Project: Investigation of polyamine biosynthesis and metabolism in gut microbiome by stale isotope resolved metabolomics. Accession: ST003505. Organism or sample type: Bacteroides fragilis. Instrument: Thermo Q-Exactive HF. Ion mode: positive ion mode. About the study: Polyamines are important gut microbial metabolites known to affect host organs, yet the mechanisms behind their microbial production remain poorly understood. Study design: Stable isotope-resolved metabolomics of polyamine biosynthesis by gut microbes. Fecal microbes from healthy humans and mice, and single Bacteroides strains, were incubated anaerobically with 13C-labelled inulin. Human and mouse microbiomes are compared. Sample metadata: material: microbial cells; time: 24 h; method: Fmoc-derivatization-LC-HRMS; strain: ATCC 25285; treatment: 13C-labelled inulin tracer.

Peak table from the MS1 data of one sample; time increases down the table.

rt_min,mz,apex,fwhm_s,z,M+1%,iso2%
16.08,137.0823,1.2e6,17,-,-,-
16.08,95.0609,1.1e6,12,-,-,-
16.08,125.0905,1.1e6,7,-,-,-
16.08,76.0400,8.8e5,17,-,-,-
16.08,115.0869,7.8e5,14,-,-,-
16.08,138.0663,7.6e5,5,-,-,-
16.09,685.4355,4.5e6,16,1,48,-
16.09,118.0866,3.2e6,28,-,-,-
16.09,101.0714,3.0e6,13,-,-,-
16.09,103.0870,1.3e6,28,-,-,-
16.09,574.3504,1.2e6,14,-,-,-
16.09,207.0177,1.2e6,12,-,-,-
16.09,516.3087,9.2e5,12,-,-,-
16.09,142.0976,8.7e5,7,-,-,-
16.09,701.4086,8.0e5,24,1,63,-
16.10,111.0206,7.1e6,5,-,-,-
16.10,341.3051,6.2e6,14,1,23,-
16.10,267.2683,1.8e6,18,1,20,-
16.10,387.2755,1.7e6,12,2,43,-
16.10,114.0917,1.5e6,40,-,-,-
16.11,534.3579,1.0e6,13,1,29,-
16.11,553.3719,1.0e6,17,-,-,-
16.11,248.1477,8.1e5,15,-,-,-
16.13,381.2975,1.5e6,3,-,-,-
16.14,110.0716,6.7e6,17,-,-,-
16.14,122.0715,3.6e6,8,1,8,-
16.14,128.1184,2.1e6,4,-,-,-
16.14,178.1089,8.9e5,7,-,-,-
16.15,111.0920,5.0e6,11,-,-,-
16.15,151.0979,2.5e6,11,1,9,-
16.15,136.0871,2.0e6,7,-,-,-
16.15,138.1027,1.9e6,12,-,-,-
16.15,165.1136,1.7e6,7,-,-,-
16.15,109.0764,1.3e6,7,-,-,-
16.15,192.1245,1.2e6,27,-,-,-
16.15,399.3107,1.1e6,12,1,24,-
16.15,190.1089,1.0e6,7,-,-,-
16.15,98.0605,8.8e5,37,-,-,-
16.15,128.0820,8.2e5,57,-,-,-
16.15,177.1136,7.8e5,6,-,-,-
16.16,552.3685,2.3e6,21,-,-,-
16.16,451.3571,2.1e6,36,1,39,-
16.16,542.3603,7.6e5,16,1,41,-
16.17,596.5978,1.3e6,22,-,-,-
16.17,506.3633,1.0e6,30,-,-,-
16.20,108.5179,1.5e6,42,-,-,-
16.21,99.5127,4.3e6,30,-,-,-
16.21,112.0183,3.3e6,43,-,-,-
16.29,123.0794,7.2e6,5,1,8,-
16.29,111.0206,5.0e6,3,-,-,-
16.29,81.0454,3.3e6,10,-,-,-
16.29,140.0819,2.4e6,11,-,-,-
16.31,256.2636,2.0e6,15,1,18,-
16.32,99.5127,3.4e6,18,-,-,-
16.34,112.0183,2.0e6,17,-,-,-
16.35,496.3423,4.4e6,14,1,35,6
16.35,111.0920,4.4e6,17,-,-,-
16.35,126.1028,3.3e6,9,-,-,-
16.35,87.0923,3.3e6,15,-,-,-
16.35,122.0715,3.0e6,9,-,-,-
16.35,518.3243,2.9e6,15,1,36,-
16.35,163.0979,2.8e6,10,-,-,-
16.35,101.0714,2.6e6,16,1,5,-
16.35,128.1184,2.0e6,10,-,-,-
16.35,113.0713,1.6e6,10,-,-,-
16.35,179.0925,8.8e5,4,-,-,-
16.37,452.3161,6.4e6,13,1,34,-
16.37,319.2997,1.5e6,13,1,25,-
16.37,474.2985,8.0e5,15,-,-,-
16.41,122.0715,2.3e6,4,-,-,-
16.43,298.3106,3.3e6,31,-,-,-
16.43,114.0917,1.2e6,20,-,-,-
16.44,367.3767,4.0e6,27,-,-,-
16.44,520.3786,2.2e6,34,1,42,-
16.46,130.1592,3.9e6,43,-,-,-
16.46,140.0819,1.7e6,9,-,-,-
16.46,128.1185,1.6e6,12,-,-,-
16.48,122.0716,1.9e6,11,-,-,-
16.53,520.3434,2.0e6,14,1,39,27
16.53,298.2743,1.0e6,14,1,28,25
16.54,94.0456,2.2e6,3,-,-,-
16.54,319.3361,8.9e5,24,-,-,-
16.56,83.0380,8.8e5,3,-,-,-
16.57,94.0456,5.5e6,2,-,-,-
16.62,187.0566,1.1e6,7,-,-,-
16.63,84.9603,5.3e6,2,-,-,-
16.63,97.9918,2.5e6,3,-,-,-
16.63,113.5471,8.3e5,3,-,-,-
16.64,85.0767,6.7e6,5,-,-,-
16.64,81.5212,5.6e6,4,-,-,-
16.64,99.5128,4.1e6,3,-,-,-
16.64,110.0717,3.3e6,7,-,-,-
16.65,88.0237,1.6e6,2,-,-,-
16.65,292.1910,1.0e6,12,1,20,-
16.66,146.0300,1.0e6,11,-,-,-
16.68,139.9880,5.7e6,21,-,-,-
16.68,95.0444,5.0e6,8,-,-,-
16.68,83.0381,4.5e6,9,-,-,-
16.68,169.0460,4.1e6,14,-,-,-
16.68,94.5459,3.9e6,9,-,-,-
16.68,392.2306,3.5e6,10,2,45,-
16.68,83.0610,3.0e6,4,-,-,-
16.68,141.9835,2.4e6,18,-,-,-
16.68,164.0670,2.3e6,4,-,-,-
16.68,124.0414,2.3e6,11,-,-,-
16.68,181.0286,1.7e6,8,-,-,-
16.68,173.0675,1.6e6,8,1,13,-
16.68,225.0548,1.3e6,13,-,-,-
16.68,243.6904,1.3e6,4,-,-,-
16.68,165.0511,1.0e6,7,-,-,-
16.68,559.3381,9.2e5,13,-,-,-
16.68,84.0120,8.5e5,16,-,-,-
16.69,91.5429,4.4e6,18,-,-,-
16.69,279.6484,4.4e6,10,2,45,-
16.69,141.0510,2.5e6,13,-,-,-
16.69,300.1798,2.3e6,9,2,45,-
16.69,140.0020,2.3e6,10,-,-,-
16.69,280.6517,1.6e6,9,2,27,-
16.69,103.0508,1.1e6,12,-,-,-
16.70,110.0091,2.3e6,14,-,-,-
16.71,83.5365,5.2e6,16,-,-,-
16.71,558.3346,2.2e6,14,-,-,-
16.71,94.5474,1.8e6,11,-,-,-
16.71,223.1771,7.9e5,10,-,-,-
16.72,279.6665,2.6e6,10,2,33,-
16.72,386.2501,1.2e6,10,2,56,-
16.72,362.8863,8.7e5,7,-,-,-
16.72,188.6482,8.1e5,10,-,-,-
16.72,153.0022,7.9e5,12,-,-,-
16.73,273.9548,6.0e6,9,-,-,-
16.73,232.9283,5.5e6,9,-,-,-
16.73,114.4977,3.9e6,5,-,-,-
16.73,172.0282,1.4e6,15,-,-,-
16.73,83.0152,8.8e5,16,-,-,-
16.73,198.9403,8.6e5,9,-,-,-
16.74,239.9667,3.8e6,9,-,-,-
16.74,147.5161,3.4e6,8,-,-,-
16.74,257.9773,3.0e6,10,1,13,-
16.74,82.0229,2.7e6,8,-,-,-
16.74,184.9857,2.4e6,12,-,-,-
16.74,100.5104,1.8e6,27,-,-,-
16.74,146.4997,1.4e6,4,-,-,-
16.74,134.9917,1.3e6,7,-,-,-
16.74,216.9508,1.2e6,7,-,-,-
16.74,90.5291,9.1e5,8,-,-,-
16.74,558.2984,8.9e5,10,-,-,-
16.75,88.0237,2.8e6,6,-,-,-
16.75,250.9388,8.8e5,9,-,-,-
16.75,344.8758,8.5e5,7,-,-,-
16.75,92.5417,8.0e5,11,-,-,-
16.76,82.0144,4.9e6,17,-,-,-
16.76,128.0195,2.8e6,15,-,-,-
16.76,100.0303,1.3e6,12,-,-,-
16.76,136.0082,1.1e6,12,-,-,-
16.77,91.0249,2.9e6,11,-,-,-
16.77,91.5244,1.8e6,12,-,-,-
16.77,83.0394,1.8e6,6,-,-,-
16.77,97.5342,7.8e5,9,-,-,-
16.78,122.5474,7.7e6,7,-,-,-
16.78,114.4977,7.1e6,8,-,-,-
16.78,100.0333,6.7e6,13,-,-,-
16.78,111.5411,6.3e6,7,-,-,-
16.78,155.5049,6.0e6,7,2,11,-
16.78,547.2593,5.2e6,2,-,-,-
16.78,229.6746,4.8e6,2,2,20,-
16.78,209.1614,4.2e6,3,2,21,-
16.78,119.5471,3.7e6,13,-,-,-
16.78,112.0183,3.7e6,17,-,-,-
16.78,113.5471,3.5e6,12,-,-,-
16.78,296.9709,3.5e6,7,-,-,-
16.78,293.1067,3.1e6,4,2,34,-
16.78,240.1615,3.1e6,3,-,-,-
16.78,341.3164,2.9e6,4,-,-,-
16.78,131.0550,2.6e6,2,-,-,-
16.78,219.6483,2.4e6,3,2,32,-
16.78,102.5330,2.2e6,4,-,-,-
16.78,280.9933,2.0e6,8,1,16,-
16.78,113.0359,2.0e6,2,-,-,-
16.78,129.9793,2.0e6,12,-,-,-
16.78,173.9294,2.0e6,12,-,-,-
16.78,171.0058,1.9e6,7,-,-,-
16.78,391.2845,1.8e6,2,-,-,-
16.78,441.2890,1.7e6,10,-,-,-
16.78,585.2152,1.5e6,3,1,40,-
16.78,443.2683,1.5e6,6,-,-,-
16.78,112.9788,1.5e6,11,-,-,-
16.78,422.2940,1.5e6,2,-,-,-
16.78,569.2414,1.4e6,4,-,-,-
16.78,125.0550,1.4e6,7,-,-,-
16.78,385.9021,1.4e6,5,-,-,-
16.78,208.0395,1.4e6,4,-,-,-
16.78,103.0323,1.3e6,2,-,-,-
16.78,284.2946,1.3e6,2,-,-,-
16.78,286.0989,1.2e6,5,2,44,-
16.78,154.0050,1.2e6,3,-,-,-
16.78,135.0107,9.9e5,6,-,-,-
16.78,186.9811,9.1e5,11,-,-,-
16.78,265.1408,9.1e5,4,-,-,-
16.78,238.9433,8.7e5,11,-,-,-
16.78,213.0548,8.6e5,15,-,-,-
